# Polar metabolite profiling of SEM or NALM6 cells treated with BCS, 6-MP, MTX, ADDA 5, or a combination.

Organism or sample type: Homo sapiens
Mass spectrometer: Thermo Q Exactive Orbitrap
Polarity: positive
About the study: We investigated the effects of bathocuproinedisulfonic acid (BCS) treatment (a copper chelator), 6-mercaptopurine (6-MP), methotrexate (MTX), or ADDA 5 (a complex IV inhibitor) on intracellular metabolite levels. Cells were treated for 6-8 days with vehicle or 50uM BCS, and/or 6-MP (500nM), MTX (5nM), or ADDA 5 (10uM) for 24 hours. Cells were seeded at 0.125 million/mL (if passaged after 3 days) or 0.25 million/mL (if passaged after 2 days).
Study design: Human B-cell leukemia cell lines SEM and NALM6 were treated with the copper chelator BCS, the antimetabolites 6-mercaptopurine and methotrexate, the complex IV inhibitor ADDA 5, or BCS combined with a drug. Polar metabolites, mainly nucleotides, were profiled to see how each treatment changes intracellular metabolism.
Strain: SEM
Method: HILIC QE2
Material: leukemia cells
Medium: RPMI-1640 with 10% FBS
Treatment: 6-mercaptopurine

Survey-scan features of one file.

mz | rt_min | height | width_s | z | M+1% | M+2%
158.154 | 8.65 | 6.6e5 | 12 | - | - | -
129.018 | 8.65 | 6.5e5 | 12 | - | - | -
286.103 | 8.65 | 6.4e5 | 12 | - | - | -
273.071 | 8.65 | 6.2e5 | 12 | - | - | -
137.071 | 8.65 | 6.1e5 | 15 | - | - | -
296.131 | 8.65 | 5.7e5 | 13 | - | - | -
100.112 | 8.65 | 5.7e5 | 73 | - | - | -
280.136 | 8.65 | 5.6e5 | 9 | - | - | -
158.045 | 8.65 | 5.3e5 | 13 | - | - | -
213.087 | 8.65 | 5.1e5 | 13 | - | - | -
171.076 | 8.65 | 5.1e5 | 13 | - | - | -
303.082 | 8.65 | 5.0e5 | 13 | - | - | -
176.055 | 8.65 | 5.0e5 | 12 | - | - | -
153.066 | 8.65 | 4.9e5 | 13 | - | - | -
147.076 | 8.65 | 4.8e5 | 13 | - | - | -
340.077 | 8.65 | 4.7e5 | 9 | - | - | -
392.118 | 8.65 | 4.4e5 | 13 | - | - | -
417.113 | 8.65 | 4.3e5 | 12 | - | - | -
290.086 | 8.65 | 4.3e5 | 13 | - | - | -
154.050 | 8.65 | 4.1e5 | 15 | - | - | -
338.341 | 8.65 | 4.1e5 | 9 | - | - | -
189.051 | 8.65 | 4.0e5 | 15 | - | - | -
456.071 | 8.65 | 3.9e5 | 10 | - | - | -
112.039 | 8.65 | 3.8e5 | 13 | - | - | -
285.071 | 8.65 | 3.7e5 | 19 | - | - | -
315.069 | 8.65 | 3.7e5 | 12 | - | - | -
276.090 | 8.65 | 3.5e5 | 12 | - | - | -
167.034 | 8.65 | 3.5e5 | 15 | - | - | -
136.062 | 8.65 | 3.4e5 | 12 | - | - | -
320.097 | 8.65 | 3.4e5 | 13 | - | - | -
375.091 | 8.65 | 3.3e5 | 13 | - | - | -
375.198 | 8.65 | 3.2e5 | 10 | - | - | -
361.124 | 8.65 | 3.2e5 | 30 | - | - | -
788.614 | 8.65 | 3.2e5 | 16 | - | - | -
228.050 | 8.65 | 3.2e5 | 16 | - | - | -
349.087 | 8.65 | 3.0e5 | 15 | - | - | -
237.108 | 8.65 | 2.8e5 | 10 | - | - | -
345.092 | 8.65 | 2.7e5 | 15 | - | - | -
760.583 | 8.65 | 2.7e5 | 19 | - | - | -
375.103 | 8.65 | 2.7e5 | 15 | - | - | -
352.087 | 8.65 | 2.6e5 | 15 | - | - | -
291.118 | 8.65 | 2.6e5 | 15 | - | - | -
350.108 | 8.65 | 2.6e5 | 13 | - | - | -
303.118 | 8.65 | 2.6e5 | 15 | - | - | -
328.113 | 8.65 | 2.6e5 | 10 | - | - | -
253.104 | 8.65 | 2.6e5 | 13 | - | - | -
384.103 | 8.65 | 2.5e5 | 10 | - | - | -
365.118 | 8.65 | 2.5e5 | 13 | - | - | -
347.041 | 8.65 | 2.5e5 | 7 | - | - | -
300.070 | 8.65 | 2.5e5 | 21 | - | - | -
124.039 | 8.65 | 2.5e5 | 18 | - | - | -
239.095 | 8.65 | 2.4e5 | 10 | - | - | -
172.024 | 8.65 | 2.4e5 | 16 | - | - | -
357.072 | 8.65 | 2.4e5 | 7 | - | - | -
301.053 | 8.65 | 2.4e5 | 9 | - | - | -
139.003 | 8.65 | 2.3e5 | 9 | - | - | -
151.086 | 8.65 | 2.3e5 | 12 | - | - | -
316.102 | 8.65 | 2.3e5 | 13 | - | - | -
321.129 | 8.65 | 2.3e5 | 22 | - | - | -
284.097 | 8.65 | 2.0e5 | 12 | - | - | -
389.118 | 8.65 | 2.0e5 | 16 | - | - | -
135.055 | 8.65 | 2.0e5 | 28 | - | - | -
139.039 | 8.65 | 2.0e5 | 10 | - | - | -
256.263 | 8.65 | 2.0e5 | 16 | - | - | -
271.043 | 8.65 | 2.0e5 | 15 | - | - | -
360.092 | 8.65 | 1.9e5 | 24 | - | - | -
127.039 | 8.65 | 1.8e5 | 10 | - | - | -
125.023 | 8.65 | 1.7e5 | 12 | - | - | -
183.029 | 8.65 | 1.7e5 | 13 | - | - | -
124.063 | 8.65 | 1.6e5 | 16 | - | - | -
191.066 | 8.67 | 1.8e6 | 13 | - | - | -
717.060 | 8.67 | 1.7e6 | 7 | - | - | -
709.071 | 8.67 | 1.6e6 | 7 | - | - | -
155.045 | 8.67 | 1.5e6 | 13 | - | - | -
446.053 | 8.67 | 1.5e6 | 9 | - | - | -
256.045 | 8.67 | 1.5e6 | 13 | 1 | 12 | -
444.056 | 8.67 | 1.4e6 | 9 | - | - | -
263.076 | 8.67 | 1.3e6 | 13 | - | - | -
336.053 | 8.67 | 1.2e6 | 9 | - | - | -
209.077 | 8.67 | 1.2e6 | 13 | - | - | -
349.123 | 8.67 | 1.1e6 | 10 | - | - | -
448.050 | 8.67 | 1.1e6 | 9 | - | - | -
274.092 | 8.67 | 1.1e6 | 12 | - | - | -
210.061 | 8.67 | 9.8e5 | 10 | - | - | -
177.043 | 8.67 | 9.3e5 | 9 | - | - | -
499.057 | 8.67 | 8.5e5 | 9 | - | - | -
245.065 | 8.67 | 8.1e5 | 13 | - | - | -
342.044 | 8.67 | 8.0e5 | 9 | - | - | -
225.071 | 8.67 | 7.9e5 | 10 | - | - | -
347.058 | 8.67 | 7.5e5 | 12 | - | - | -
179.041 | 8.67 | 7.5e5 | 9 | - | - | -
332.095 | 8.67 | 7.4e5 | 9 | - | - | -
293.086 | 8.67 | 7.3e5 | 9 | - | - | -
497.059 | 8.67 | 7.3e5 | 9 | - | - | -
204.050 | 8.67 | 7.3e5 | 13 | - | - | -
234.097 | 8.67 | 7.1e5 | 13 | - | - | -
162.040 | 8.67 | 7.0e5 | 13 | - | - | -
719.057 | 8.67 | 6.9e5 | 9 | - | - | -
391.053 | 8.67 | 6.7e5 | 10 | - | - | -
310.113 | 8.67 | 6.7e5 | 9 | - | - | -
184.024 | 8.67 | 6.4e5 | 7 | - | - | -
393.050 | 8.67 | 6.3e5 | 6 | - | - | -
222.097 | 8.67 | 6.2e5 | 13 | - | - | -
501.054 | 8.67 | 6.1e5 | 9 | - | - | -
442.059 | 8.67 | 6.0e5 | 9 | - | - | -
221.113 | 8.67 | 6.0e5 | 13 | - | - | -
285.046 | 8.67 | 5.8e5 | 9 | - | - | -
239.139 | 8.67 | 5.6e5 | 13 | - | - | -
335.108 | 8.67 | 5.2e5 | 13 | - | - | -
307.065 | 8.67 | 5.1e5 | 12 | - | - | -
338.098 | 8.67 | 4.7e5 | 13 | - | - | -
111.008 | 8.67 | 4.7e5 | 12 | - | - | -
366.132 | 8.67 | 4.7e5 | 7 | - | - | -
396.113 | 8.67 | 4.7e5 | 10 | - | - | -
144.029 | 8.67 | 4.6e5 | 15 | - | - | -
280.102 | 8.67 | 4.5e5 | 13 | - | - | -
157.013 | 8.67 | 4.4e5 | 7 | - | - | -
405.113 | 8.67 | 4.4e5 | 19 | - | - | -
261.060 | 8.67 | 4.1e5 | 12 | - | - | -
344.058 | 8.67 | 4.1e5 | 15 | - | - | -
503.050 | 8.67 | 4.0e5 | 9 | - | - | -
378.103 | 8.67 | 3.9e5 | 12 | - | - | -
450.047 | 8.67 | 3.8e5 | 9 | - | - | -
283.049 | 8.67 | 3.7e5 | 7 | - | - | -
287.043 | 8.67 | 3.6e5 | 9 | - | - | -
243.049 | 8.67 | 3.6e5 | 13 | - | - | -
213.048 | 8.67 | 3.5e5 | 13 | - | - | -
289.103 | 8.67 | 3.4e5 | 15 | - | - | -
200.056 | 8.67 | 3.3e5 | 13 | - | - | -
314.107 | 8.67 | 3.3e5 | 7 | - | - | -
308.097 | 8.67 | 3.2e5 | 13 | - | - | -
138.055 | 8.67 | 3.2e5 | 13 | - | - | -
85.028 | 8.67 | 3.1e5 | 13 | - | - | -
240.050 | 8.67 | 3.0e5 | 13 | - | - | -
274.055 | 8.67 | 2.8e5 | 16 | - | - | -
332.146 | 8.67 | 2.7e5 | 12 | - | - | -
129.029 | 8.67 | 2.7e5 | 10 | - | - | -
207.061 | 8.67 | 2.7e5 | 10 | - | - | -
406.097 | 8.67 | 2.6e5 | 6 | - | - | -
168.066 | 8.67 | 2.5e5 | 15 | - | - | -
156.066 | 8.67 | 2.4e5 | 21 | - | - | -
115.039 | 8.67 | 2.3e5 | 10 | - | - | -
721.053 | 8.67 | 2.2e5 | 7 | - | - | -
342.102 | 8.67 | 2.0e5 | 15 | - | - | -
313.103 | 8.67 | 1.9e5 | 13 | - | - | -
152.034 | 8.67 | 1.7e5 | 16 | - | - | -
198.076 | 8.67 | 1.6e5 | 13 | - | - | -
139.050 | 8.69 | 1.4e6 | 10 | - | - | -
143.045 | 8.69 | 1.3e6 | 9 | - | - | -
275.076 | 8.69 | 1.1e6 | 9 | - | - | -
122.096 | 8.69 | 1.1e6 | 15 | - | - | -
111.019 | 8.69 | 7.8e5 | 7 | - | - | -
170.045 | 8.69 | 7.7e5 | 7 | - | - | -
149.035 | 8.69 | 6.0e5 | 9 | - | - | -
113.034 | 8.69 | 5.8e5 | 9 | - | - | -
204.064 | 8.69 | 5.7e5 | 7 | - | - | -
157.061 | 8.69 | 5.4e5 | 15 | - | - | -
292.066 | 8.69 | 5.2e5 | 13 | - | - | -
133.063 | 8.69 | 4.3e5 | 7 | - | - | -
199.060 | 8.69 | 3.9e5 | 9 | - | - | -
197.045 | 8.69 | 3.0e5 | 10 | - | - | -
141.029 | 8.69 | 2.9e5 | 7 | - | - | -
180.113 | 8.69 | 2.8e5 | 43 | - | - | -
113.023 | 8.69 | 2.8e5 | 18 | - | - | -
146.165 | 8.69 | 2.8e5 | 16 | - | - | -
143.034 | 8.69 | 2.7e5 | 12 | - | - | -
218.114 | 8.69 | 2.7e5 | 19 | - | - | -
138.019 | 8.69 | 2.7e5 | 16 | - | - | -
106.086 | 8.69 | 2.6e5 | 18 | - | - | -
136.112 | 8.69 | 2.5e5 | 13 | - | - | -
181.037 | 8.69 | 2.5e5 | 6 | - | - | -
186.053 | 8.69 | 2.2e5 | 9 | - | - | -
176.092 | 8.69 | 2.1e5 | 7 | - | - | -
434.094 | 8.69 | 2.1e5 | 22 | - | - | -
145.049 | 8.69 | 2.1e5 | 9 | - | - | -
114.055 | 8.72 | 1.5e6 | 9 | - | - | -
412.117 | 8.72 | 4.5e5 | 6 | - | - | -
179.045 | 8.72 | 2.7e5 | 9 | - | - | -
140.082 | 8.77 | 5.8e5 | 9 | - | - | -
179.093 | 8.77 | 5.0e5 | 9 | - | - | -
163.098 | 8.77 | 4.4e5 | 9 | - | - | -
196.119 | 8.77 | 4.4e5 | 6 | - | - | -
137.082 | 8.77 | 3.2e5 | 9 | - | - | -
178.109 | 8.77 | 3.1e5 | 9 | - | - | -
149.082 | 8.77 | 2.6e5 | 7 | - | - | -
153.077 | 8.77 | 2.6e5 | 7 | - | - | -
125.082 | 8.77 | 2.4e5 | 7 | - | - | -
125.084 | 8.79 | 5.4e5 | 7 | - | - | -
123.079 | 8.79 | 2.2e5 | 7 | - | - | -
258.098 | 8.82 | 9.5e5 | 15 | - | - | -
294.109 | 8.82 | 6.6e5 | 6 | - | - | -
322.124 | 8.82 | 5.9e5 | 12 | - | - | -
258.128 | 8.82 | 4.2e5 | 16 | - | - | -
133.080 | 8.82 | 3.7e5 | 38 | - | - | -
135.096 | 8.82 | 2.6e5 | 10 | - | - | -
71.073 | 8.82 | 2.0e5 | 10 | - | - | -
432.143 | 8.82 | 1.9e5 | 9 | - | - | -
184.073 | 8.89 | 1.6e6 | 15 | - | - | -
125.000 | 8.89 | 9.5e5 | 13 | - | - | -
280.092 | 8.89 | 8.1e5 | 13 | - | - | -
113.035 | 8.89 | 5.8e5 | 13 | - | - | -
259.107 | 8.89 | 5.4e5 | 13 | - | - | -
363.070 | 8.89 | 3.1e5 | 7 | - | - | -
122.071 | 8.89 | 2.4e5 | 26 | - | - | -
86.096 | 8.89 | 1.9e5 | 12 | - | - | -
194.066 | 8.91 | 1.4e6 | 12 | 1 | 7 | -
296.097 | 8.91 | 1.2e6 | 15 | - | - | -
251.124 | 8.91 | 9.7e5 | 12 | - | - | -
390.059 | 8.91 | 8.7e5 | 13 | 1 | 18 | -
305.097 | 8.91 | 8.5e5 | 13 | 1 | 15 | -
319.063 | 8.91 | 8.4e5 | 16 | - | - | -
269.099 | 8.91 | 7.5e5 | 26 | - | - | -
129.066 | 8.91 | 7.2e5 | 10 | - | - | -
159.076 | 8.91 | 7.0e5 | 10 | - | - | -
231.097 | 8.91 | 6.9e5 | 42 | - | - | -
228.196 | 8.91 | 5.3e5 | 22 | - | - | -
222.097 | 8.91 | 5.2e5 | 12 | - | - | -
230.066 | 8.91 | 4.9e5 | 10 | - | - | -
213.048 | 8.91 | 4.0e5 | 9 | - | - | -
309.129 | 8.91 | 3.8e5 | 13 | - | - | -
395.015 | 8.91 | 3.7e5 | 15 | - | - | -
221.113 | 8.91 | 3.7e5 | 12 | - | - | -
314.108 | 8.91 | 3.5e5 | 12 | - | - | -
307.113 | 8.91 | 3.5e5 | 23 | - | - | -
141.066 | 8.91 | 3.4e5 | 47 | - | - | -
405.208 | 8.91 | 3.3e5 | 12 | - | - | -
199.060 | 8.91 | 3.3e5 | 15 | - | - | -
208.082 | 8.91 | 3.2e5 | 15 | - | - | -
344.058 | 8.91 | 2.7e5 | 12 | - | - | -
406.097 | 8.91 | 2.3e5 | 19 | - | - | -
164.091 | 8.91 | 2.0e5 | 25 | - | - | -
355.023 | 8.91 | 1.9e5 | 16 | - | - | -
284.076 | 8.91 | 1.8e5 | 16 | - | - | -
339.102 | 8.91 | 1.8e5 | 37 | - | - | -
306.263 | 8.91 | 1.6e5 | 35 | - | - | -
297.069 | 8.91 | 1.6e5 | 13 | - | - | -
247.092 | 8.94 | 1.4e6 | 13 | 1 | 10 | -
293.086 | 8.94 | 1.0e6 | 16 | - | - | -
110.071 | 8.94 | 8.3e5 | 18 | - | - | -
230.027 | 8.94 | 6.6e5 | 13 | - | - | -
208.045 | 8.94 | 5.3e5 | 15 | - | - | -
322.113 | 8.94 | 4.1e5 | 12 | - | - | -
207.098 | 8.94 | 3.6e5 | 15 | - | - | -
140.034 | 8.94 | 3.4e5 | 21 | - | - | -
331.113 | 8.94 | 3.3e5 | 16 | - | - | -
211.108 | 8.94 | 2.7e5 | 18 | - | - | -
378.102 | 8.94 | 2.4e5 | 18 | - | - | -
204.087 | 8.94 | 2.4e5 | 16 | - | - | -
251.095 | 8.94 | 2.3e5 | 21 | - | - | -
282.082 | 8.94 | 2.0e5 | 41 | - | - | -
150.128 | 8.94 | 1.8e5 | 59 | - | - | -
572.117 | 8.94 | 1.7e5 | 21 | - | - | -
164.067 | 8.94 | 1.6e5 | 15 | - | - | -
414.060 | 8.94 | 1.6e5 | 19 | - | - | -
155.045 | 8.96 | 1.4e6 | 12 | - | - | -
275.076 | 8.96 | 1.2e6 | 15 | 1 | 14 | -
408.113 | 8.96 | 9.6e5 | 15 | 1 | 16 | -
380.081 | 8.96 | 6.6e5 | 13 | 1 | 14 | -
334.124 | 8.96 | 6.6e5 | 10 | - | - | -
164.085 | 8.96 | 4.9e5 | 15 | - | - | -
379.098 | 8.96 | 3.3e5 | 13 | - | - | -
345.092 | 8.96 | 3.0e5 | 12 | - | - | -
383.012 | 8.96 | 2.8e5 | 12 | - | - | -
285.104 | 8.96 | 2.4e5 | 7 | - | - | -
343.076 | 8.96 | 2.1e5 | 15 | - | - | -
128.143 | 8.96 | 1.6e5 | 24 | - | - | -
173.056 | 8.99 | 9.2e5 | 42 | - | - | -
419.081 | 8.99 | 7.9e5 | 21 | 1 | 20 | -
214.032 | 8.99 | 7.1e5 | 15 | - | - | -
223.092 | 8.99 | 6.2e5 | 16 | - | - | -
290.087 | 8.99 | 4.7e5 | 18 | - | - | -
123.040 | 8.99 | 2.9e5 | 19 | - | - | -
353.118 | 8.99 | 2.8e5 | 21 | - | - | -
194.052 | 8.99 | 2.7e5 | 13 | - | - | -
273.071 | 8.99 | 2.7e5 | 40 | - | - | -
281.097 | 8.99 | 2.2e5 | 9 | - | - | -
297.057 | 8.99 | 1.9e5 | 12 | - | - | -
401.068 | 8.99 | 1.7e5 | 7 | - | - | -
225.072 | 8.99 | 1.6e5 | 16 | - | - | -
232.043 | 9.01 | 1.0e6 | 16 | - | - | -
391.098 | 9.01 | 1.0e6 | 12 | 1 | 14 | -
238.092 | 9.01 | 7.7e5 | 15 | - | - | -
177.087 | 9.01 | 4.6e5 | 19 | - | - | -
316.064 | 9.01 | 4.1e5 | 13 | - | - | -
292.102 | 9.01 | 3.9e5 | 25 | - | - | -
119.045 | 9.01 | 3.7e5 | 12 | - | - | -
379.086 | 9.01 | 3.0e5 | 15 | - | - | -
165.066 | 9.01 | 2.1e5 | 15 | - | - | -
407.129 | 9.01 | 1.8e5 | 12 | - | - | -
257.066 | 9.01 | 1.7e5 | 19 | - | - | -
306.081 | 9.04 | 5.0e5 | 19 | - | - | -
190.035 | 9.04 | 4.2e5 | 22 | - | - | -
248.035 | 9.04 | 4.1e5 | 10 | - | - | -
189.196 | 9.04 | 2.4e5 | 18 | - | - | -
362.108 | 9.04 | 2.2e5 | 41 | - | - | -
352.123 | 9.04 | 2.1e5 | 21 | - | - | -
358.073 | 9.04 | 1.6e5 | 29 | - | - | -
192.087 | 9.06 | 6.5e5 | 19 | - | - | -
265.111 | 9.06 | 5.0e5 | 19 | - | - | -
72.081 | 9.06 | 3.5e5 | 12 | - | - | -
582.989 | 9.06 | 3.2e5 | 19 | - | - | -
126.022 | 9.09 | 1.5e6 | 4 | - | - | -
181.097 | 9.09 | 7.8e5 | 25 | - | - | -
355.067 | 9.09 | 6.1e5 | 19 | - | - | -
351.103 | 9.09 | 2.7e5 | 44 | - | - | -
333.065 | 9.09 | 2.0e5 | 32 | - | - | -
243.097 | 9.11 | 1.1e6 | 15 | - | - | -
686.097 | 9.11 | 3.8e5 | 12 | - | - | -
332.561 | 9.11 | 2.6e5 | 15 | - | - | -
147.069 | 9.14 | 1.3e6 | 18 | - | - | -
123.055 | 9.14 | 1.1e6 | 20 | - | - | -
136.062 | 9.14 | 6.5e5 | 15 | - | - | -
73.790 | 9.14 | 5.9e5 | 12 | - | - | -
428.036 | 9.14 | 3.4e5 | 10 | - | - | -
542.068 | 9.14 | 2.9e5 | 12 | - | - | -
267.118 | 9.14 | 2.6e5 | 21 | - | - | -
73.789 | 9.14 | 1.8e5 | 18 | - | - | -
399.250 | 9.14 | 1.6e5 | 21 | - | - | -
110.027 | 9.16 | 3.4e5 | 9 | - | - | -
848.132 | 9.16 | 3.1e5 | 7 | - | - | -
130.043 | 9.18 | 9.0e5 | 18 | - | - | -
236.076 | 9.18 | 8.2e5 | 15 | - | - | -
130.059 | 9.18 | 4.8e5 | 13 | - | - | -
169.058 | 9.18 | 4.3e5 | 15 | - | - | -
130.041 | 9.18 | 4.3e5 | 15 | - | - | -
147.088 | 9.18 | 3.7e5 | 15 | - | - | -
130.033 | 9.18 | 3.4e5 | 9 | - | - | -
148.004 | 9.18 | 3.2e5 | 12 | - | - | -
172.133 | 9.18 | 1.7e5 | 19 | - | - | -
274.055 | 9.18 | 1.6e5 | 18 | - | - | -
145.061 | 9.18 | 1.6e5 | 18 | - | - | -
183.040 | 9.21 | 1.0e6 | 13 | - | - | -
437.092 | 9.21 | 9.0e5 | 18 | 1 | 27 | -
147.084 | 9.21 | 8.4e5 | 16 | - | - | -
153.030 | 9.21 | 5.0e5 | 13 | - | - | -
187.126 | 9.21 | 3.9e5 | 668 | - | - | -
507.126 | 9.21 | 2.8e5 | 15 | - | - | -
163.133 | 9.21 | 2.0e5 | 21 | - | - | -
250.111 | 9.23 | 6.9e5 | 31 | - | - | -
85.052 | 9.23 | 4.9e5 | 15 | - | - | -
75.031 | 9.23 | 2.4e5 | 13 | - | - | -
117.102 | 9.23 | 1.7e5 | 38 | - | - | -
167.048 | 9.23 | 1.6e5 | 10 | - | - | -
219.061 | 9.26 | 1.4e6 | 16 | - | - | -
123.100 | 9.26 | 1.8e5 | 26 | - | - | -
486.072 | 9.26 | 1.7e5 | 12 | - | - | -
191.164 | 9.26 | 1.5e5 | 25 | - | - | -
131.047 | 9.28 | 1.4e6 | 15 | - | - | -
551.073 | 9.28 | 4.9e5 | 19 | 1 | 47 | -
420.331 | 9.28 | 4.9e5 | 294 | - | - | -
80.049 | 9.28 | 3.0e5 | 15 | - | - | -
377.086 | 9.28 | 2.9e5 | 23 | - | - | -
460.203 | 9.28 | 2.8e5 | 10 | - | - | -
159.113 | 9.28 | 2.5e5 | 67 | - | - | -
170.097 | 9.28 | 1.7e5 | 32 | - | - | -
375.051 | 9.28 | 1.5e5 | 12 | - | - | -
147.065 | 9.31 | 4.0e5 | 20 | - | - | -
158.097 | 9.31 | 3.5e5 | 647 | - | - | -
284.028 | 9.31 | 3.2e5 | 9 | - | - | -
456.059 | 9.31 | 3.0e5 | 31 | - | - | -
269.106 | 9.31 | 2.1e5 | 28 | - | - | -
209.077 | 9.33 | 9.2e5 | 35 | - | - | -
112.039 | 9.33 | 5.3e5 | 23 | - | - | -
416.067 | 9.33 | 4.5e5 | 20 | - | - | -
237.006 | 9.33 | 4.5e5 | 16 | - | - | -
473.119 | 9.33 | 3.8e5 | 10 | - | - | -
255.016 | 9.33 | 3.1e5 | 12 | - | - | -
626.978 | 9.33 | 3.0e5 | 20 | - | - | -
205.034 | 9.33 | 2.2e5 | 15 | - | - | -
378.083 | 9.35 | 1.1e6 | 22 | - | - | -
365.082 | 9.35 | 4.7e5 | 18 | - | - | -
130.061 | 9.35 | 2.8e5 | 16 | - | - | -
312.092 | 9.35 | 2.5e5 | 25 | - | - | -
567.050 | 9.35 | 2.3e5 | 18 | - | - | -
463.119 | 9.35 | 2.2e5 | 28 | - | - | -
348.092 | 9.35 | 1.9e5 | 20 | - | - | -
194.066 | 9.38 | 1.2e6 | 22 | - | - | -
222.061 | 9.38 | 4.7e5 | 23 | - | - | -
363.114 | 9.38 | 4.4e5 | 12 | - | - | -
218.066 | 9.38 | 3.3e5 | 25 | - | - | -
350.108 | 9.38 | 3.0e5 | 22 | - | - | -
111.008 | 9.38 | 2.9e5 | 37 | - | - | -
344.072 | 9.38 | 2.8e5 | 16 | - | - | -
323.080 | 9.38 | 2.7e5 | 26 | - | - | -
175.043 | 9.38 | 2.5e5 | 37 | - | - | -
159.029 | 9.38 | 2.3e5 | 15 | - | - | -
199.071 | 9.38 | 2.3e5 | 12 | - | - | -
317.097 | 9.38 | 2.2e5 | 23 | - | - | -
118.050 | 9.38 | 2.1e5 | 10 | - | - | -
100.039 | 9.38 | 1.8e5 | 20 | - | - | -
70.029 | 9.38 | 1.7e5 | 12 | - | - | -
95.013 | 9.40 | 1.2e6 | 20 | - | - | -
335.081 | 9.40 | 8.9e5 | 23 | - | - | -
493.110 | 9.40 | 8.1e5 | 13 | - | - | -
157.061 | 9.40 | 7.7e5 | 15 | - | - | -
267.061 | 9.40 | 7.5e5 | 13 | - | - | -
144.982 | 9.40 | 4.9e5 | 210 | - | - | -
517.130 | 9.40 | 3.9e5 | 15 | - | - | -
447.105 | 9.40 | 3.6e5 | 12 | - | - | -
365.105 | 9.40 | 3.5e5 | 16 | - | - | -
